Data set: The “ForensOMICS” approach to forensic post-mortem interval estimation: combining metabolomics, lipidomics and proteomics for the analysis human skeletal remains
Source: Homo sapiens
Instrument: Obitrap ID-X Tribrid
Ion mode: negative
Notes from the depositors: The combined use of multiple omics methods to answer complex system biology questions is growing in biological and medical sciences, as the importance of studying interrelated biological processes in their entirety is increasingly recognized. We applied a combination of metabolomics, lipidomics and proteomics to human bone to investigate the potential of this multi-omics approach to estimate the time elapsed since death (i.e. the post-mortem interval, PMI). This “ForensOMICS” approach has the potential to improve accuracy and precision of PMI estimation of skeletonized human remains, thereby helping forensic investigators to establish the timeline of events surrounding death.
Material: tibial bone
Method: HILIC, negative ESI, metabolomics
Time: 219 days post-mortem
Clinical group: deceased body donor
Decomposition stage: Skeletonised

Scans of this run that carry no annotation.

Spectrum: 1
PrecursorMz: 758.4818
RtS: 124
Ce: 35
peak_mz: [85.9646,93.9018,122.1619,132.1527,133.9437,468.3524,630.7518,712.4693,722.5084]
int: [34,35,51,53,45,85,73,100,84]

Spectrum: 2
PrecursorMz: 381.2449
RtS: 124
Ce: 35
peak_mz: [89.0046,227.7511,381.2455]
int: [8,8,100]

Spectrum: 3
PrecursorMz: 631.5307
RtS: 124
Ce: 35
peak_mz: [82.1064,233.9606,278.8844,297.2430,299.2576,370.0041,452.4120,457.4372,512.5016,525.3464,555.3538,566.9948,585.3708,585.4194]
int: [4,4,4,5,100,4,5,4,4,13,5,4,5,5]

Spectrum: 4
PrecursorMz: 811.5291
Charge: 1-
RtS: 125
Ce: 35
peak_mz: [102.8935,116.1416,122.0326,129.1382,133.9855,146.8583,147.0314,158.0278,167.8780,197.9101,242.1859,254.8489,303.6719,334.9000,337.2588,402.2017,483.1798,539.3889,553.0508,635.5883,639.8011,693.4684,735.5185,748.5306,765.5300,811.5269]
int: [3,3,3,3,3,4,4,4,4,4,7,5,5,5,6,5,4,8,6,6,5,6,15,100,23,23]

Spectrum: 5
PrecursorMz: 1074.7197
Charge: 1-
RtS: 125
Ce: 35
peak_mz: [103.1028,112.9454,114.8463,119.8549,122.0157,179.2078,323.0519,330.0099,339.1977,472.0444,969.4593]
int: [9,9,10,12,12,13,17,14,100,15,20]

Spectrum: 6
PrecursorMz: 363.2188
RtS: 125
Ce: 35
peak_mz: [81.9500,97.8787,130.9826,136.1276,158.9772,199.1955,210.0401,255.2318,295.2260,363.2194]
int: [9,10,10,11,19,10,10,100,14,40]

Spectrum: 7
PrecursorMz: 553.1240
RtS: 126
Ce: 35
peak_mz: [75.0569,81.1087,96.8603,122.0297,179.8887,223.0276,225.0065,239.0583,404.3799,447.0600]
int: [14,12,14,22,12,30,100,18,13,14]

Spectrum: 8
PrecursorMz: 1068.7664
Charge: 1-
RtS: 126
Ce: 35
peak_mz: [267.2381,314.0336,319.2297,782.5181,1048.8312]
int: [16,13,100,31,16]

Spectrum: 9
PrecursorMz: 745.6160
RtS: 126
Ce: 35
peak_mz: [92.1173,94.9761,98.9504,111.0403,203.0983,299.2575,310.8017,473.2786,528.5286,596.4366,700.3640,709.4458,719.8723]
int: [7,6,5,7,11,100,10,13,11,11,13,14,13]

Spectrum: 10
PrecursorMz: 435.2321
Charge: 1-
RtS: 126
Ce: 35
peak_mz: [96.9259,112.9849,179.8647,299.0254,299.2576,353.6851,367.2448]
int: [7,27,8,13,100,8,60]

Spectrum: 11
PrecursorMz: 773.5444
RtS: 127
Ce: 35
peak_mz: [100.9328,112.9848,115.9197,158.9744,203.1254,225.1601,232.8343,242.1871,281.1963,299.2076,300.2101,337.2577,338.2615,356.2715,367.7125,392.2220,455.9709,473.2799,474.2833,525.3733,526.3773,582.4370,735.5179,737.5220]
int: [3,2,2,3,3,3,3,3,4,5,4,4,4,4,4,3,3,21,4,5,19,4,100,15]

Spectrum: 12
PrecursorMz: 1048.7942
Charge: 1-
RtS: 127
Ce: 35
peak_mz: [101.1261,101.9999,108.1352,117.9136,122.1434,122.1579,139.9342,180.0843,195.8166,277.9950,634.8655,748.5308,957.3029]
int: [14,15,16,18,21,27,24,31,21,25,36,100,31]

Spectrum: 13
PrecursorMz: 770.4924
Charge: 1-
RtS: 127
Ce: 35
peak_mz: [207.1487,242.1857,281.1963,299.2065,337.2590,355.2693,508.3476,525.3743,581.4371,734.5156,770.4917]
int: [3,4,3,4,4,5,4,18,5,100,47]

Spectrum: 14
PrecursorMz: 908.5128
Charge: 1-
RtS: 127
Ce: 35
peak_mz: [99.9252,100.9329,115.9200,121.0344,124.1017,158.9746,255.2165,439.1783,602.3394,626.1873,746.8777]
int: [4,68,46,2,2,100,3,3,3,3,3]

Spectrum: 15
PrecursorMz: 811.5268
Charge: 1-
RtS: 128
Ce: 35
peak_mz: [213.0980,287.9610,337.2594,355.2690,406.0260,415.2450,482.2131,539.3889,748.5304,793.9986,811.5254]
int: [2,2,4,3,2,2,3,9,100,3,23]

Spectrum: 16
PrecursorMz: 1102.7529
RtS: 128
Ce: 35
peak_mz: [115.0052,125.0952,155.9958,190.9099,196.9055,242.1594,261.0139,305.2406,319.2297,353.2139,483.0211,514.7585,519.3464,574.7573]
int: [47,54,63,62,71,84,75,73,97,100,95,86,83,73]

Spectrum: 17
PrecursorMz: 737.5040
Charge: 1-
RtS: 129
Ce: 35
peak_mz: [100.0778,100.9332,130.0862,131.0370,226.1999,361.7899,450.3683,468.3782,498.3893,559.1992,646.6287,693.5131]
int: [2,3,4,3,4,4,34,27,10,4,4,100]

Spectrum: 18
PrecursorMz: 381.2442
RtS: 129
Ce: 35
peak_mz: [158.1543,176.8998,218.9232,244.8872,270.9573,285.0448,381.2448]
int: [16,41,18,23,16,17,100]

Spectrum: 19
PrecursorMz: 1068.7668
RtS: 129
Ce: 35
peak_mz: [118.9358,135.9869,139.1007,143.9552,186.8778,257.0433,263.9460,276.7129,319.2296,440.4302,693.4057]
int: [13,17,16,16,17,21,19,23,100,21,26]

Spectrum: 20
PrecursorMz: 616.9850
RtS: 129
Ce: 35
peak_mz: [84.0299,84.9902,93.1078,126.9955,204.2104,324.6584,368.6651,437.7479,462.2841,480.2950,481.2958,570.3455,571.3461,585.9423]
int: [12,26,11,11,12,13,15,16,14,100,17,59,19,16]

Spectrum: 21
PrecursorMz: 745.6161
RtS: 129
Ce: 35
peak_mz: [84.0354,85.8764,110.9869,158.0144,182.1311,187.2418,190.1049,299.2573,337.6625,388.4448]
int: [6,7,11,13,14,12,15,100,17,17]

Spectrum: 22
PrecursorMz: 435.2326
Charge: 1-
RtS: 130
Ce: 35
peak_mz: [112.9850,128.1192,146.9602,149.0088,151.8590,165.0399,167.0370,173.8562,192.9240,299.0245,299.2576,367.2452,429.2425]
int: [30,18,21,31,20,100,42,23,20,20,76,50,20]

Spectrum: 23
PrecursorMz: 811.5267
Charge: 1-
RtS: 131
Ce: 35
peak_mz: [92.0900,100.9328,158.9745,332.0981,379.7882,415.3858,430.4642,472.9589,539.3892,654.8550,748.5312,811.5262]
int: [3,6,7,6,6,7,6,6,11,6,100,29]

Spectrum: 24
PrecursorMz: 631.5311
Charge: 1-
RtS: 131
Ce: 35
peak_mz: [92.9954,99.9158,100.9330,152.8251,179.9343,217.0816,239.9015,295.9603,299.2577,458.3218,555.2745]
int: [14,14,17,15,16,16,13,17,100,15,18]

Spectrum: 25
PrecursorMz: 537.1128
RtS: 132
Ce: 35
peak_mz: [112.9850,122.0552,201.9971,223.0278,352.4279,359.4291]
int: [83,23,23,100,21,24]

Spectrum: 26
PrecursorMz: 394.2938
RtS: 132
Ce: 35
peak_mz: [64.1833,79.2473,85.7814,97.2980,102.3809,125.1320,147.2897,147.2992,147.3086,147.3188,147.3277,147.3373,173.4041,176.4403,229.3895,237.2897,248.4848,254.4677,355.9740]
int: [13,16,14,17,13,13,16,25,49,42,25,18,100,16,15,16,15,14,17]

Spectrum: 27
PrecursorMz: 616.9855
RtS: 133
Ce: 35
peak_mz: [84.9902,222.8644,462.2839,480.2953,481.2962,484.9643,570.3456]
int: [14,13,16,100,38,13,85]

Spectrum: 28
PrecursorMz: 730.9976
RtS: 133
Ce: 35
peak_mz: [100.9335,134.9875,158.9754,220.9877,451.3742,462.2885,468.3784,526.8680,552.3380,594.3817,684.4332,694.5217]
int: [18,64,16,16,21,37,19,14,42,23,31,100]

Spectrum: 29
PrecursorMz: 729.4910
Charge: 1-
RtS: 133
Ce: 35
peak_mz: [97.9774,130.0872,186.1249,205.1972,218.1607,367.2971,411.2617,450.3715,468.3820,498.3927,691.5073,693.5190,729.4943]
int: [4,10,5,4,4,5,5,35,25,11,6,100,79]

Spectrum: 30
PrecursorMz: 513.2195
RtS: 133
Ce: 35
peak_mz: [71.9673,77.0014,79.9567,105.1090,121.8570,124.0585,167.0367,175.9427,211.8621,235.8847,249.2923,403.1528,467.3149,477.2424,513.2193]
int: [3,3,15,2,3,3,3,3,3,3,4,5,5,7,100]

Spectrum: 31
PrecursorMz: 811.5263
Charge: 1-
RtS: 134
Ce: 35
peak_mz: [98.8992,100.9329,101.9219,103.9311,115.9199,122.1077,132.1756,149.9403,156.9289,158.9738,182.1680,209.2429,247.0366,298.7548,364.9791,367.0702,385.4259,450.4359,465.1136,468.4462,523.5443,630.0899,748.5328]
int: [15,30,15,18,25,26,24,25,27,24,29,27,29,26,34,36,31,37,31,38,30,29,100]

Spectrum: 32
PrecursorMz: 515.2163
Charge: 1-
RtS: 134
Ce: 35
peak_mz: [79.9569,82.1027,174.9550,250.9310,274.3222,363.7601,469.3308,477.2426,515.2167]
int: [11,4,24,4,4,5,9,8,100]

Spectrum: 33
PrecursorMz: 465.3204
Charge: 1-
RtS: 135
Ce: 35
peak_mz: [85.0858,101.8817,137.0237,145.0845,155.0724,205.9212,257.0413,260.8723,377.3413,382.9808,401.1626,403.3197,421.3304,463.3238,465.3225]
int: [24,22,43,20,26,28,24,37,66,27,89,37,100,27,48]

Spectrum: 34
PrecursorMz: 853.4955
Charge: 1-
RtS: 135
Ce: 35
peak_mz: [100.9328,115.9201,158.9745,172.9002,192.8535,226.8386,272.0047,409.9739,411.2365,469.2913,477.9705,496.8175,588.8912,746.5817]
int: [63,36,100,44,39,50,43,52,41,49,49,45,48,54]

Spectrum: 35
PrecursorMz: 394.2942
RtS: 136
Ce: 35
peak_mz: [104.0172,117.1094,211.2509,250.7557,260.2865,281.0870,294.2653,378.8112]
int: [89,90,85,89,100,94,87,95]

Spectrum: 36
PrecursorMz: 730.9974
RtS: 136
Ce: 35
peak_mz: [115.9205,134.9876,164.1212,220.9883,243.0334,462.2871,530.7318,535.5501,552.3351,684.4352,694.5241,712.7253]
int: [16,100,16,20,15,53,17,19,33,36,28,18]

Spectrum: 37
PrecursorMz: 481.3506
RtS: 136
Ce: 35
peak_mz: [69.3540,72.0131,110.3443,114.6024,173.4057,255.9913]
int: [9,10,10,9,100,11]

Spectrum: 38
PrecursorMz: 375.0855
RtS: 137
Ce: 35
peak_mz: [82.8727,102.9560,112.9849,135.9776,223.1096,311.1493,329.1593,344.3907,359.0531,360.0624,375.0856]
int: [3,9,3,3,3,3,5,3,6,64,100]

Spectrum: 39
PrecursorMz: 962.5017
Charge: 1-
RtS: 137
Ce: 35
peak_mz: [110.0680,137.9693,164.1387,312.2574,317.1456,490.1651,559.9207,642.6407]
int: [45,61,53,62,69,61,74,100]

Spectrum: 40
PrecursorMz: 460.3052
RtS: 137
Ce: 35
peak_mz: [67.0209,193.9111,197.1682,414.3082,443.9272]
int: [71,75,81,100,93]
